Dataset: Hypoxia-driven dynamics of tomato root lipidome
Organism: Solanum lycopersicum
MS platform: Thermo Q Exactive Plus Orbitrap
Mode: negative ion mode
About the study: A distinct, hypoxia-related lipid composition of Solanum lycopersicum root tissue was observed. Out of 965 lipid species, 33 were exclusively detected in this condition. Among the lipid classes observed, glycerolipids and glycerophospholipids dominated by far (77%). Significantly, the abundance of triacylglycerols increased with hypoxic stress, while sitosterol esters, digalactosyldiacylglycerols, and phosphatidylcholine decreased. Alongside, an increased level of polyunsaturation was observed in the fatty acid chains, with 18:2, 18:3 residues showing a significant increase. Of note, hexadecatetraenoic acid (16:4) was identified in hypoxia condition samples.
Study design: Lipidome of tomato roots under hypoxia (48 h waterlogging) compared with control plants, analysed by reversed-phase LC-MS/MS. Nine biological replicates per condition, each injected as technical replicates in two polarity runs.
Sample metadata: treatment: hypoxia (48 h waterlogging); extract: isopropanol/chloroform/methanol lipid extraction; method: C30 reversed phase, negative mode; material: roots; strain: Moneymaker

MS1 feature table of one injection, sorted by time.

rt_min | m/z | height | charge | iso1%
12.30 | 112.9875 | 1.2e5 | - | -
12.30 | 101.9400 | 1.2e5 | - | -
12.30 | 213.9102 | 1.1e5 | - | -
12.30 | 341.8574 | 1.0e5 | - | -
12.30 | 173.9253 | 1.0e5 | - | -
12.30 | 334.8548 | 1.0e5 | - | -
12.30 | 112.9978 | 7.7e4 | - | -
12.30 | 210.9160 | 7.2e4 | - | -
12.30 | 206.9721 | 7.1e4 | - | -
12.30 | 335.8561 | 6.9e4 | - | -
12.30 | 470.2344 | 6.3e4 | - | -
12.30 | 583.1362 | 6.2e4 | - | -
12.32 | 142.9278 | 5.7e5 | - | -
12.32 | 199.8504 | 2.9e5 | - | -
12.32 | 303.8985 | 2.4e5 | 1 | 28
12.32 | 201.8584 | 1.8e5 | - | -
12.32 | 728.5249 | 1.7e5 | 1 | 49
12.32 | 112.9883 | 1.6e5 | - | -
12.32 | 115.9237 | 1.3e5 | - | -
12.32 | 342.8550 | 1.3e5 | - | -
12.32 | 333.8561 | 1.2e5 | - | -
12.32 | 112.9457 | 1.1e5 | - | -
12.32 | 260.8991 | 1.1e5 | - | -
12.32 | 157.9000 | 9.5e4 | - | -
12.32 | 115.8790 | 9.4e4 | - | -
12.32 | 417.8760 | 9.2e4 | 1 | 36
12.32 | 666.4714 | 8.5e4 | 1 | 49
12.32 | 274.8958 | 8.4e4 | - | -
12.32 | 115.9608 | 8.2e4 | - | -
12.32 | 779.4985 | 8.0e4 | 1 | 47
12.32 | 228.9938 | 7.6e4 | - | -
12.32 | 115.9405 | 7.6e4 | - | -
12.32 | 159.0410 | 7.4e4 | - | -
12.32 | 135.8936 | 6.9e4 | - | -
12.32 | 112.9895 | 6.5e4 | - | -
12.32 | 190.9204 | 6.3e4 | - | -
12.32 | 200.8506 | 6.3e4 | - | -
12.32 | 228.9054 | 6.0e4 | - | -
12.35 | 575.4351 | 5.5e5 | 1 | 40
12.35 | 728.4782 | 1.8e5 | 1 | 55
12.35 | 182.9878 | 1.2e5 | - | -
12.35 | 160.8916 | 9.3e4 | - | -
12.35 | 688.4834 | 8.9e4 | 1 | 24
12.35 | 144.9586 | 8.9e4 | - | -
12.35 | 795.5019 | 6.0e4 | - | -
12.35 | 115.9248 | 6.0e4 | - | -
12.35 | 629.1270 | 6.0e4 | - | -
12.38 | 101.9323 | 5.5e5 | - | -
12.38 | 750.5062 | 1.9e5 | 1 | 43
12.38 | 705.4716 | 1.6e5 | 1 | 39
12.38 | 136.8905 | 1.5e5 | - | -
12.38 | 112.9810 | 1.2e5 | - | -
12.38 | 693.4727 | 9.8e4 | 1 | 48
12.38 | 160.9344 | 8.2e4 | - | -
12.38 | 578.4192 | 6.9e4 | 1 | 48
12.38 | 643.4386 | 6.7e4 | - | -
12.38 | 340.8595 | 6.0e4 | - | -
12.40 | 743.4871 | 2.1e5 | 1 | 43
12.40 | 614.5005 | 2.0e5 | 1 | 43
12.40 | 602.4827 | 1.3e5 | 1 | 38
12.51 | 975.4912 | 8.2e4 | 1 | 65
12.53 | 112.9977 | 7.5e4 | - | -
12.61 | 754.5035 | 5.9e4 | 1 | 36
12.62 | 803.5547 | 2.2e5 | - | -
12.63 | 766.5361 | 5.9e4 | - | -
12.66 | 719.4875 | 3.8e5 | 1 | 46
12.66 | 690.5084 | 9.9e4 | 1 | 48
12.70 | 889.5304 | 1.1e5 | 1 | 53
12.72 | 935.5201 | 1.5e5 | 1 | 54
12.72 | 947.5945 | 1.1e5 | 1 | 46
12.75 | 856.5250 | 1.8e5 | 1 | 56
12.75 | 658.4539 | 5.9e4 | - | -
12.77 | 784.5139 | 5.2e5 | 1 | 42
12.77 | 741.4718 | 2.4e5 | 1 | 37
12.77 | 578.4190 | 1.5e5 | 1 | 50
12.77 | 501.4526 | 1.1e5 | 1 | 31
12.77 | 141.0182 | 8.6e4 | - | -
12.77 | 767.4878 | 8.0e4 | 1 | 26
12.80 | 113.0232 | 1.5e5 | - | -
12.80 | 715.4565 | 1.3e5 | 1 | 48
12.80 | 693.4504 | 9.1e4 | - | -
12.80 | 425.4002 | 8.1e4 | 1 | 34
12.83 | 657.4505 | 1.4e5 | - | -
12.86 | 859.5344 | 5.7e5 | 1 | 51
12.86 | 146.9224 | 3.0e5 | - | -
12.86 | 726.5508 | 2.4e5 | 1 | 43
12.86 | 840.5454 | 1.3e5 | 1 | 55
12.86 | 762.5303 | 8.3e4 | 1 | 52
12.88 | 886.5358 | 5.2e5 | 1 | 67
12.88 | 767.5318 | 3.4e5 | 1 | 54
12.88 | 499.3796 | 3.0e5 | 1 | 38
12.88 | 814.5613 | 1.2e5 | 1 | 51
12.88 | 453.3738 | 1.1e5 | 1 | 40
12.88 | 158.9821 | 8.6e4 | - | -
12.88 | 160.9174 | 8.5e4 | - | -
12.88 | 497.3463 | 6.1e4 | - | -
12.91 | 429.3586 | 1.9e5 | 1 | 25
12.91 | 112.9801 | 9.9e4 | - | -
12.91 | 294.1795 | 6.1e4 | - | -
12.94 | 100.9245 | 2.0e5 | - | -
12.94 | 483.2785 | 1.2e5 | 1 | 28
12.94 | 112.9810 | 8.9e4 | - | -
12.94 | 158.9813 | 7.4e4 | - | -
12.96 | 258.9008 | 4.0e5 | - | -
12.96 | 200.8582 | 2.3e5 | - | -
12.96 | 718.4724 | 9.5e4 | 1 | 57
12.96 | 259.9008 | 8.7e4 | - | -
12.99 | 625.3748 | 2.2e5 | 1 | 40
12.99 | 136.8904 | 2.0e5 | - | -
12.99 | 671.3804 | 1.7e5 | 1 | 42
12.99 | 951.2346 | 9.1e4 | 1 | 86
12.99 | 135.8936 | 7.4e4 | - | -
13.04 | 845.4281 | 3.1e5 | 1 | 48
13.04 | 838.4343 | 1.0e5 | 1 | 64
13.04 | 159.0288 | 6.0e4 | - | -
13.07 | 604.4949 | 5.7e5 | 1 | 40
13.07 | 887.4385 | 1.2e5 | 1 | 65
13.07 | 830.5700 | 8.3e4 | 1 | 31
13.07 | 577.4474 | 7.6e4 | 1 | 21
13.07 | 886.4388 | 6.8e4 | - | -
13.10 | 561.5232 | 1.2e5 | 1 | 38
13.12 | 831.5305 | 1.5e5 | 1 | 45
13.12 | 852.5750 | 9.0e4 | - | -
13.14 | 158.9674 | 6.2e4 | - | -
13.14 | 806.4970 | 6.2e4 | - | -
13.17 | 760.5578 | 2.3e5 | 1 | 48
13.20 | 738.5777 | 1.8e5 | - | -
13.20 | 767.5310 | 1.2e5 | - | -
13.22 | 843.5299 | 6.4e4 | 1 | 81
13.22 | 842.4279 | 6.3e4 | 1 | 83
13.24 | 384.2629 | 6.7e4 | - | -
13.26 | 595.4218 | 3.2e5 | 1 | 37
13.26 | 666.4924 | 1.2e5 | 1 | 53
13.29 | 114.9327 | 3.0e5 | - | -
13.29 | 756.5186 | 2.5e5 | 1 | 52
13.29 | 219.8782 | 1.6e5 | - | -
13.29 | 752.5357 | 6.4e4 | - | -
13.32 | 596.4899 | 5.5e5 | 1 | 39
13.32 | 710.4666 | 4.7e5 | 1 | 41
13.32 | 771.5183 | 2.1e5 | - | -
13.32 | 664.4775 | 1.6e5 | 1 | 50
13.34 | 688.4929 | 6.5e4 | 1 | 44
13.34 | 947.4599 | 5.9e4 | - | -
13.37 | 707.4875 | 1.6e5 | 1 | 31
13.37 | 768.5179 | 7.6e4 | 1 | 64
13.43 | 835.5588 | 1.1e5 | 1 | 48
13.43 | 824.5476 | 5.9e4 | - | -
13.46 | 112.9800 | 1.5e5 | - | -
13.46 | 870.5408 | 7.9e4 | 1 | 65
13.46 | 800.5441 | 6.5e4 | - | -
13.49 | 973.6108 | 5.4e5 | 1 | 58
13.49 | 776.5452 | 3.1e5 | 1 | 50
13.49 | 756.5632 | 3.0e5 | 1 | 49
13.52 | 798.5289 | 1.3e5 | 1 | 36
13.52 | 693.4504 | 7.3e4 | - | -
13.52 | 152.0342 | 6.1e4 | - | -
13.54 | 113.0232 | 1.7e5 | - | -
13.54 | 112.9440 | 8.8e4 | - | -
13.54 | 181.0862 | 8.6e4 | - | -
13.54 | 159.0397 | 8.2e4 | - | -
13.54 | 680.4879 | 7.7e4 | - | -
13.54 | 729.4716 | 6.4e4 | - | -
13.57 | 683.4661 | 5.0e5 | 1 | 39
13.57 | 134.8934 | 4.8e5 | - | -
13.57 | 383.2594 | 2.4e5 | - | -
13.57 | 148.9177 | 1.6e5 | - | -
13.57 | 721.5045 | 1.3e5 | 1 | 42
13.57 | 201.8584 | 1.3e5 | - | -
13.57 | 709.4818 | 1.2e5 | - | -
13.57 | 158.9811 | 1.2e5 | - | -
13.57 | 873.5496 | 9.0e4 | 1 | 46
13.57 | 118.9315 | 9.0e4 | - | -
13.57 | 840.4710 | 8.5e4 | 1 | 62
13.57 | 187.8881 | 8.5e4 | - | -
13.57 | 339.3268 | 7.5e4 | - | -
13.57 | 439.4156 | 7.4e4 | - | -
13.57 | 112.9977 | 7.2e4 | - | -
13.57 | 115.9599 | 6.3e4 | - | -
13.57 | 116.9237 | 6.2e4 | - | -
13.57 | 115.9405 | 6.0e4 | - | -
13.57 | 260.8992 | 5.9e4 | - | -
13.60 | 133.9223 | 5.3e5 | 1 | 12
13.60 | 772.5137 | 4.2e5 | 1 | 49
13.60 | 739.5408 | 2.1e5 | - | -
13.60 | 136.8905 | 1.4e5 | - | -
13.60 | 484.2500 | 1.3e5 | 1 | 36
13.60 | 781.5475 | 1.2e5 | 1 | 52
13.60 | 439.2519 | 1.1e5 | 1 | 42
13.60 | 217.8534 | 7.0e4 | - | -
13.60 | 157.9000 | 6.5e4 | - | -
13.60 | 385.3325 | 6.1e4 | - | -
13.62 | 793.5145 | 3.7e5 | 1 | 46
13.62 | 100.9245 | 3.2e5 | 1 | 10
13.62 | 130.9277 | 2.7e5 | - | -
13.62 | 786.5735 | 1.9e5 | 1 | 46
13.62 | 256.9063 | 1.0e5 | - | -
13.62 | 334.8549 | 8.4e4 | - | -
13.62 | 160.9901 | 7.2e4 | - | -
13.62 | 115.9232 | 6.9e4 | - | -
13.65 | 121.0282 | 2.7e5 | - | -
